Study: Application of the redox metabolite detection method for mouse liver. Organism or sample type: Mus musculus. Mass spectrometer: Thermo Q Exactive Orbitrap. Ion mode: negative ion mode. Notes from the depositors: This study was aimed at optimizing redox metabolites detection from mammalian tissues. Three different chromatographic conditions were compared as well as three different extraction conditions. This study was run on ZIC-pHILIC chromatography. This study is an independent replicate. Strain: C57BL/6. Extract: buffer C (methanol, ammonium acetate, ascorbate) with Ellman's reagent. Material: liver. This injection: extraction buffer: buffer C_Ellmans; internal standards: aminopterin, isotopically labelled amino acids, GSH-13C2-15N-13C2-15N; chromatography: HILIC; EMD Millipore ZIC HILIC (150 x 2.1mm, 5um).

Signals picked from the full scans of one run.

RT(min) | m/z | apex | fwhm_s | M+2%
1.51 | 105.989 | 5.4e4 | 51 | -
1.54 | 96.977 | 8.4e4 | 12 | -
1.56 | 101.061 | 1.7e5 | 20 | -
1.71 | 115.076 | 3.6e5 | 17 | -
1.74 | 819.522 | 4.7e5 | 9 | 23
1.74 | 817.507 | 4.0e5 | 9 | -
1.74 | 465.305 | 2.9e5 | 7 | 5
1.74 | 771.523 | 2.2e5 | 9 | -
1.74 | 841.509 | 1.5e5 | 8 | -
1.74 | 793.507 | 1.1e5 | 9 | -
1.74 | 795.522 | 1.0e5 | 9 | -
1.74 | 839.494 | 5.2e4 | 8 | -
1.74 | 815.491 | 5.0e4 | 7 | -
1.74 | 585.436 | 4.7e4 | 6 | -
1.74 | 832.516 | 4.7e4 | 8 | -
1.74 | 743.491 | 3.8e4 | 9 | -
1.76 | 404.761 | 9.1e4 | 7 | -
1.76 | 416.761 | 8.0e4 | 7 | -
1.76 | 459.294 | 6.1e5 | 7 | 4
1.76 | 747.522 | 5.1e5 | 9 | 10
1.76 | 857.525 | 4.4e5 | 9 | -
1.76 | 834.532 | 3.9e5 | 9 | 20
1.76 | 806.502 | 3.1e5 | 9 | 30
1.76 | 810.534 | 3.0e5 | 10 | 16
1.76 | 745.507 | 2.8e5 | 9 | -
1.76 | 782.503 | 2.0e5 | 9 | -
1.76 | 627.502 | 1.8e5 | 8 | 16
1.76 | 773.539 | 1.7e5 | 10 | -
1.76 | 833.522 | 1.6e5 | 7 | -
1.76 | 883.540 | 1.5e5 | 9 | -
1.76 | 473.310 | 1.2e5 | 7 | -
1.76 | 769.507 | 9.8e4 | 9 | -
1.76 | 791.493 | 8.6e4 | 9 | -
1.76 | 736.524 | 7.8e4 | 7 | -
1.76 | 574.452 | 5.2e4 | 9 | -
1.76 | 855.509 | 5.1e4 | 6 | -
1.76 | 402.746 | 4.8e4 | 9 | -
1.76 | 861.554 | 4.7e4 | 9 | -
1.76 | 881.524 | 3.8e4 | 8 | -
1.79 | 737.499 | 5.1e4 | 13 | -
1.81 | 421.227 | 2.3e5 | 10 | 3
1.81 | 738.511 | 4.9e5 | 16 | 25
1.81 | 788.526 | 2.3e5 | 15 | -
1.81 | 790.542 | 1.2e5 | 9 | -
1.81 | 498.930 | 1.1e5 | 9 | -
1.81 | 760.498 | 1.1e5 | 13 | -
1.81 | 945.361 | 7.6e4 | 9 | -
1.81 | 331.265 | 7.3e4 | 9 | -
1.81 | 353.201 | 6.4e4 | 10 | -
1.81 | 712.496 | 5.3e4 | 12 | -
1.81 | 330.252 | 5.3e4 | 6 | -
1.81 | 434.238 | 4.8e4 | 9 | -
1.84 | 284.268 | 2.6e5 | 16 | -
1.84 | 892.576 | 2.2e5 | 19 | -
1.84 | 894.591 | 1.8e5 | 24 | -
1.84 | 767.548 | 1.6e5 | 19 | -
1.84 | 309.280 | 1.4e5 | 12 | -
1.84 | 736.496 | 1.1e5 | 15 | -
1.84 | 432.222 | 9.5e4 | 10 | -
1.84 | 536.505 | 9.0e4 | 9 | -
1.84 | 307.264 | 7.7e4 | 12 | -
1.84 | 313.079 | 6.8e4 | 15 | -
1.84 | 96.287 | 6.5e4 | 18 | -
1.84 | 96.285 | 6.0e4 | 16 | -
1.84 | 891.565 | 5.7e4 | 10 | -
1.84 | 814.528 | 4.2e4 | 9 | -
1.86 | 305.249 | 1.5e5 | 12 | -
1.86 | 309.174 | 1.0e5 | 13 | -
1.86 | 695.469 | 8.2e4 | 15 | -
1.86 | 870.592 | 3.3e5 | 33 | -
1.86 | 714.512 | 1.6e5 | 25 | -
1.86 | 822.581 | 1.5e5 | 39 | -
1.86 | 555.274 | 1.2e5 | 12 | -
1.86 | 756.560 | 1.0e5 | 22 | -
1.86 | 719.468 | 6.6e4 | 12 | -
1.86 | 721.483 | 5.3e4 | 19 | -
1.86 | 93.619 | 4.8e4 | 19 | -
1.86 | 91.064 | 4.2e4 | 22 | -
1.86 | 130.931 | 4.1e4 | 10 | -
1.88 | 377.198 | 1.6e5 | 10 | -
1.88 | 509.289 | 7.5e4 | 10 | -
1.89 | 816.544 | 5.8e5 | 18 | -
1.89 | 846.593 | 4.3e5 | 45 | 19
1.89 | 840.546 | 3.9e5 | 18 | -
1.89 | 301.217 | 3.8e5 | 10 | -
1.89 | 766.545 | 3.1e5 | 21 | -
1.89 | 329.249 | 2.0e5 | 10 | -
1.89 | 454.969 | 1.6e5 | 9 | -
1.89 | 671.468 | 1.6e5 | 18 | -
1.89 | 864.545 | 1.6e5 | 16 | -
1.89 | 697.485 | 1.4e5 | 17 | -
1.89 | 895.595 | 1.2e5 | 16 | -
1.89 | 890.560 | 9.8e4 | 13 | -
1.89 | 90.952 | 9.8e4 | 22 | -
1.89 | 363.182 | 8.9e4 | 9 | -
1.89 | 347.187 | 8.6e4 | 7 | -
1.89 | 266.152 | 8.3e4 | 12 | -
1.89 | 275.979 | 7.0e4 | 10 | -
1.89 | 348.038 | 7.0e4 | 9 | -
1.89 | 741.529 | 6.1e4 | 13 | -
1.89 | 93.621 | 6.1e4 | 19 | -
1.89 | 507.273 | 5.9e4 | 10 | -
1.89 | 224.002 | 5.6e4 | 8 | -
1.89 | 91.065 | 5.4e4 | 24 | -
1.89 | 276.988 | 5.0e4 | 9 | -
1.89 | 742.541 | 4.8e4 | 12 | -
1.89 | 185.969 | 4.5e4 | 7 | -
1.89 | 306.252 | 4.3e4 | 9 | -
1.89 | 166.040 | 4.3e4 | 18 | -
1.89 | 330.175 | 4.2e4 | 6 | -
1.89 | 305.019 | 4.1e4 | 7 | -
1.89 | 350.016 | 4.1e4 | 6 | -
1.89 | 726.513 | 3.9e4 | 12 | -
1.91 | 321.220 | 1.2e5 | 9 | -
1.91 | 260.992 | 5.4e4 | 12 | -
1.91 | 265.029 | 4.6e4 | 11 | -
1.91 | 227.021 | 4.0e5 | 12 | -
1.91 | 277.217 | 3.3e5 | 9 | -
1.91 | 792.545 | 3.0e5 | 24 | -
1.91 | 329.191 | 1.3e5 | 12 | -
1.91 | 90.954 | 1.3e5 | 24 | -
1.91 | 332.006 | 1.1e5 | 10 | -
1.91 | 349.009 | 1.0e5 | 8 | -
1.91 | 391.025 | 9.7e4 | 8 | -
1.91 | 289.980 | 9.3e4 | 7 | -
1.91 | 180.012 | 8.1e4 | 10 | -
1.91 | 699.500 | 8.0e4 | 16 | -
1.91 | 715.515 | 7.2e4 | 22 | -
1.91 | 440.953 | 7.1e4 | 8 | -
1.91 | 791.546 | 6.1e4 | 12 | -
1.91 | 335.060 | 6.0e4 | 7 | -
1.91 | 378.139 | 5.6e4 | 7 | -
1.91 | 400.217 | 5.0e4 | 7 | -
1.91 | 311.296 | 4.5e4 | 13 | -
1.91 | 290.990 | 4.4e4 | 7 | -
1.91 | 757.565 | 4.0e4 | 21 | -
1.91 | 237.186 | 4.0e4 | 7 | -
1.91 | 483.313 | 3.7e4 | 13 | -
1.93 | 317.990 | 7.7e4 | 9 | -
1.94 | 347.035 | 3.8e5 | 9 | -
1.94 | 169.992 | 2.1e5 | 13 | -
1.94 | 152.989 | 2.0e5 | 12 | -
1.94 | 335.018 | 1.6e5 | 10 | -
1.94 | 393.193 | 1.2e5 | 9 | -
1.94 | 832.989 | 7.2e4 | 9 | -
1.94 | 872.603 | 6.7e4 | 37 | -
1.94 | 372.186 | 6.5e4 | 9 | -
1.94 | 334.994 | 6.3e4 | 9 | -
1.94 | 494.295 | 6.3e4 | 10 | -
1.94 | 847.006 | 6.2e4 | 6 | -
1.94 | 569.273 | 5.7e4 | 12 | -
1.94 | 269.212 | 5.5e4 | 6 | -
1.94 | 271.207 | 5.1e4 | 9 | -
1.94 | 294.180 | 4.9e4 | 45 | -
1.94 | 184.961 | 4.7e4 | 9 | -
1.94 | 333.171 | 3.9e4 | 9 | -
1.94 | 476.248 | 3.8e4 | 10 | -
1.96 | 227.997 | 5.5e5 | 9 | 4
1.96 | 275.008 | 1.8e5 | 8 | -
1.96 | 485.993 | 7.7e4 | 10 | -
1.96 | 324.092 | 4.7e4 | 7 | -
1.96 | 377.071 | 3.2e5 | 9 | -
1.96 | 291.003 | 2.4e5 | 9 | 8
1.96 | 239.060 | 1.9e5 | 24 | -
1.96 | 228.014 | 1.8e5 | 10 | -
1.96 | 524.299 | 1.1e5 | 13 | -
1.96 | 253.181 | 1.1e5 | 9 | -
1.96 | 274.000 | 7.6e4 | 9 | -
1.96 | 393.022 | 7.2e4 | 10 | -
1.96 | 374.202 | 6.7e4 | 8 | -
1.96 | 379.032 | 5.6e4 | 6 | -
1.96 | 297.244 | 5.5e4 | 13 | -
1.96 | 346.170 | 4.7e4 | 10 | -
1.96 | 471.977 | 4.3e4 | 10 | -
1.96 | 275.964 | 4.3e4 | 6 | -
1.96 | 149.097 | 4.3e4 | 12 | -
1.96 | 271.228 | 4.2e4 | 6 | -
1.96 | 299.202 | 3.9e4 | 6 | -
1.98 | 373.260 | 4.1e5 | 9 | -
1.98 | 394.965 | 5.9e4 | 7 | -
1.99 | 547.963 | 5.9e5 | 10 | 38
1.99 | 544.268 | 1.2e5 | 10 | -
1.99 | 375.276 | 1.1e5 | 9 | -
1.99 | 597.306 | 7.7e4 | 12 | -
1.99 | 499.308 | 6.3e4 | 7 | -
1.99 | 314.951 | 6.1e4 | 9 | -
1.99 | 456.974 | 5.9e4 | 9 | -
1.99 | 331.192 | 5.0e4 | 16 | -
1.99 | 162.023 | 4.4e4 | 7 | -
1.99 | 298.979 | 4.4e4 | 7 | -
1.99 | 150.002 | 4.3e4 | 6 | -
1.99 | 220.147 | 4.3e4 | 5 | -
1.99 | 123.902 | 4.0e4 | 31 | -
1.99 | 257.981 | 3.7e4 | 5 | -
2.01 | 385.224 | 6.2e5 | 9 | -
2.01 | 568.269 | 1.2e5 | 12 | -
2.01 | 343.250 | 6.9e4 | 6 | -
2.01 | 389.255 | 5.8e4 | 12 | -
2.01 | 349.977 | 4.8e4 | 7 | -
2.01 | 371.245 | 1.4e5 | 10 | -
